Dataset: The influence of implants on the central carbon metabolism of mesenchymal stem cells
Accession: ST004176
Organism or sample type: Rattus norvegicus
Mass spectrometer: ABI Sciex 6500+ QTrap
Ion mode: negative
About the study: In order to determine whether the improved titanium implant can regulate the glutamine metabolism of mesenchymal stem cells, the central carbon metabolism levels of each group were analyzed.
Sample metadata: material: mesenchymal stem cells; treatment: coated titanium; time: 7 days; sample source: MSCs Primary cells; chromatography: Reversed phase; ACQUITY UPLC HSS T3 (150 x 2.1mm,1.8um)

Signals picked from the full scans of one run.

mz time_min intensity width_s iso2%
136.800 0.08 2.3e3 3 -
205.900 0.09 3.3e3 3 -
205.900 0.35 4.7e3 2 -
205.900 0.53 3.0e3 4 -
205.900 0.64 4.7e3 2 -
136.800 0.85 3.0e3 3 -
78.900 0.87 6.0e3 3 -
205.900 0.89 7.9e4 2 -
78.900 1.11 1.3e3 4 -
78.900 1.43 4.7e3 2 -
136.800 1.52 2.0e3 2 -
205.900 1.56 1.3e3 8 -
205.900 1.67 2.7e3 2 -
205.900 1.78 2.7e4 3 -
78.900 1.81 1.7e3 3 -
205.900 2.16 1.7e3 9 -
78.900 2.19 1.3e3 3 -
205.900 2.56 2.7e3 2 -
205.900 3.04 7.3e3 8 -
205.900 3.26 3.0e3 5 -
205.900 3.27 3.0e3 5 -
205.900 3.38 2.0e3 3 -
205.900 3.49 2.7e3 5 -
205.900 3.78 3.3e3 2 -
205.900 3.84 3.0e3 5 -
205.900 4.16 2.0e3 10 -
205.900 4.37 5.3e3 6 -
136.800 4.38 3.7e3 2 -
78.900 4.45 1.7e3 6 -
78.900 4.60 2.7e3 3 -
136.800 4.61 2.0e3 5 -
205.900 4.63 3.3e3 4 -
78.900 4.67 2.0e3 2 -
78.900 4.84 2.0e3 5 -
136.800 5.00 2.3e3 2 -
136.800 5.15 1.3e3 6 -
136.800 5.39 7.7e3 6 -
78.900 5.39 2.0e3 4 -
205.900 5.40 4.7e3 4 -
78.900 5.50 2.0e3 3 -
78.900 5.65 8.2e4 2 -
205.900 5.69 2.3e3 3 -
78.900 5.76 1.9e4 4 -
232.900 5.98 1.3e3 3 -
205.900 6.01 2.0e3 6 -
136.800 6.06 5.0e3 10 -
78.900 6.08 3.7e3 8 -
205.900 6.10 1.3e3 5 -
78.900 6.23 1.7e3 5 -
205.900 6.35 2.7e3 4 -
136.800 6.52 2.0e3 5 -
205.900 6.53 2.3e3 4 -
205.900 6.72 2.3e3 2 -
136.800 6.77 2.2e4 5 -
205.900 6.87 2.7e3 8 -
78.900 6.93 2.0e3 2 -
78.900 6.99 1.7e3 4 -
136.800 7.03 3.0e3 2 -
205.900 7.08 2.7e3 5 -
205.900 7.19 2.7e3 2 -
78.900 7.27 8.0e3 3 -
136.800 7.29 2.0e4 4 -
136.800 7.47 5.3e3 5 -
205.900 7.51 3.3e3 2 -
78.900 7.62 3.0e4 3 -
205.900 7.66 3.0e3 3 -
136.800 7.67 1.3e3 5 -
78.900 7.96 1.7e3 3 -
136.800 8.11 5.3e4 5 -
205.900 8.14 1.7e3 4 -
78.900 8.28 1.3e3 7 -
205.900 8.40 2.0e3 2 -
219.800 8.44 2.7e3 3 -
205.900 8.47 3.0e3 3 -
136.800 8.50 2.4e5 5 -
78.900 8.57 3.3e4 3 -
205.900 8.67 2.0e3 3 -
205.900 8.74 2.3e3 2 -
177.900 8.75 2.0e3 2 -
232.300 8.75 1.3e3 1 -
177.900 8.87 3.0e3 7 -
136.800 8.90 3.8e4 5 -
78.900 8.93 2.7e3 3 -
205.900 9.04 3.7e3 2 -
136.800 9.10 3.7e3 3 -
78.900 9.20 2.3e3 3 -
232.300 9.34 3.7e3 7 -
232.900 9.37 1.7e3 3 -
205.900 9.39 2.3e3 6 -
136.800 9.46 9.3e3 5 -
78.900 9.53 2.3e3 5 -
205.900 9.64 1.0e5 4 -
136.800 9.69 8.0e3 3 -
78.900 9.76 4.7e3 4 -
136.800 9.84 6.3e3 3 -
177.800 9.87 1.3e3 3 -
78.900 9.88 1.7e3 4 -
205.900 10.00 2.7e3 3 -
136.800 10.02 1.6e4 4 -
78.900 10.07 2.0e3 5 -
177.800 10.18 8.7e3 5 -
78.900 10.20 7.0e3 5 -
136.800 10.21 2.0e3 6 -
205.900 10.29 3.0e3 2 -
205.900 10.59 1.7e3 8 -
177.900 10.66 6.7e3 5 -
78.900 10.67 9.7e3 6 -
136.800 10.69 4.0e3 4 -
205.900 10.81 2.0e3 5 -
136.800 10.86 5.7e3 5 -
177.800 10.90 2.0e3 4 -
205.900 11.00 2.7e3 1 -
232.300 11.07 4.3e3 6 -
232.300 11.24 4.3e4 6 -
136.800 11.27 3.3e3 2 -
205.900 11.27 2.0e3 4 -
78.900 11.27 1.7e3 3 -
205.900 11.33 1.7e3 3 -
78.900 11.47 2.0e3 2 -
232.300 11.54 2.0e3 2 -
205.900 11.61 2.3e3 5 -
177.900 11.65 2.0e3 4 -
205.900 11.77 2.0e3 6 -
78.900 11.82 1.7e3 4 -
232.300 11.98 6.3e3 6 -
205.900 12.04 2.7e3 6 -
232.300 12.21 3.0e3 2 -
232.300 12.31 1.7e3 4 -
232.300 12.84 1.1e4 6 -
205.900 13.02 2.0e5 6 -
136.800 13.14 2.3e3 5 -
136.800 13.24 1.7e3 3 -
232.300 13.28 3.2e4 6 -
78.900 13.50 2.7e3 2 -
232.300 13.58 2.3e3 5 -
177.800 13.73 1.3e3 3 -
136.800 13.84 3.3e3 7 -
177.800 13.94 2.3e3 4 -
78.900 14.06 2.0e3 3 -
78.900 14.14 1.7e3 3 -
205.900 14.15 1.3e4 3 -
232.900 14.16 2.7e3 5 -
232.300 14.24 5.3e3 3 -
136.800 14.24 2.0e3 2 -
205.900 14.34 2.0e3 3 -
232.900 14.38 1.3e3 3 -
232.300 14.44 1.3e4 3 -
177.800 14.46 1.7e3 2 -
205.900 14.47 2.0e3 7 -
136.800 14.52 3.0e3 7 -
205.900 14.61 2.0e3 1 -
136.800 14.80 6.3e3 4 -
177.800 14.81 3.0e3 4 -
177.900 14.81 1.7e3 3 -
205.900 15.05 2.0e3 3 -
136.800 15.10 4.8e4 3 -
177.900 15.12 5.0e4 3 -
78.900 15.15 2.0e3 4 -
177.900 15.25 1.5e4 3 -
136.800 15.25 7.0e3 3 -
205.900 15.29 1.7e3 2 -
205.900 15.34 1.3e3 6 -
78.900 15.41 3.0e3 3 -
177.800 15.41 1.5e4 2 -
205.900 15.46 1.7e3 4 -
136.800 15.49 1.5e4 3 -
177.800 15.58 2.6e4 3 -
205.900 15.61 2.0e3 1 -
136.800 15.65 2.7e3 4 -
232.300 15.69 8.3e3 4 -
177.900 15.73 2.0e3 3 -
136.800 15.73 1.7e3 2 -
136.800 15.83 5.0e3 2 -
232.300 15.88 2.7e3 4 -
78.900 15.96 2.0e3 4 -
78.900 15.99 2.7e3 3 -
205.900 16.00 3.0e3 3 -
136.800 16.08 2.3e3 3 -
205.900 16.21 2.0e3 4 -
136.800 16.25 1.3e4 3 -
78.900 16.40 1.7e3 11 -
205.900 16.50 2.3e3 8 -
78.900 16.55 1.7e3 11 -
205.900 16.60 1.7e3 2 -
78.900 16.61 2.0e3 2 -
78.900 16.80 1.7e3 2 -
136.800 16.83 1.1e4 3 -
205.900 16.84 1.7e3 2 -
205.900 16.93 2.3e3 2 -
78.900 17.07 2.0e3 2 -
177.900 17.11 2.0e3 2 -
205.900 17.17 2.3e3 6 -
78.900 17.18 7.0e3 3 -
78.900 17.35 2.0e3 2 -
177.800 17.42 1.3e3 3 -
205.900 17.43 1.7e3 3 -
177.900 17.45 2.7e3 2 -
205.900 17.52 2.0e3 6 -
78.900 17.52 1.3e3 6 -
177.900 17.62 1.3e3 2 -
136.800 17.65 1.3e3 10 -
78.900 17.70 1.7e3 3 -
78.900 17.85 1.7e3 4 -
136.800 17.88 2.0e3 3 -
205.900 17.92 2.0e3 3 -
232.900 17.99 4.7e4 4 -
232.900 18.13 9.2e4 3 -
136.800 18.16 2.0e3 6 -
136.800 18.20 1.3e3 2 -
205.900 18.38 1.7e3 3 -
205.900 18.49 1.7e3 9 -
136.800 18.52 3.3e3 3 -
136.800 18.58 2.0e3 2 -
78.900 18.62 6.0e3 4 -
205.900 18.63 1.7e3 6 -
78.900 18.87 9.0e3 3 -
205.900 18.90 1.3e3 2 -
136.800 19.05 3.0e3 2 -
205.900 19.25 1.7e3 6 -
78.900 19.31 4.0e3 2 -
78.900 19.35 2.0e3 4 -
136.800 19.36 1.7e3 4 -
136.800 19.53 1.3e3 5 -
78.900 19.62 2.0e3 2 -
205.900 19.65 2.3e3 8 -
78.900 19.69 2.0e3 2 -
78.900 19.73 1.7e3 3 -
78.900 19.84 2.0e3 2 -
136.800 19.91 1.3e3 5 -
205.900 19.92 1.7e3 6 -
136.800 20.15 1.3e3 3 -
78.900 20.25 2.7e3 3 -
136.800 20.28 1.7e3 3 -
177.800 20.45 2.0e3 2 -
78.900 20.54 6.0e3 4 -
136.800 20.55 2.0e3 4 -
177.800 20.56 2.3e3 2 -
78.900 20.65 8.3e3 2 -
177.800 20.76 1.7e3 3 -
205.900 20.87 1.7e3 4 -
136.800 20.92 2.0e3 4 -
78.900 20.96 4.3e3 12 -
205.900 20.99 1.3e3 4 -
177.800 21.01 1.1e4 4 -
78.900 21.02 4.0e3 4 -
205.900 21.09 1.7e3 2 -
177.800 21.22 6.0e3 6 -
78.900 21.27 3.7e3 2 -
136.800 21.48 1.3e3 4 -
177.800 21.52 2.0e3 2 -
177.900 21.63 1.4e4 3 -
177.800 21.72 7.0e3 2 -
232.300 21.77 3.7e3 3 -
136.800 21.86 1.7e3 4 -
232.300 21.92 2.3e3 2 -
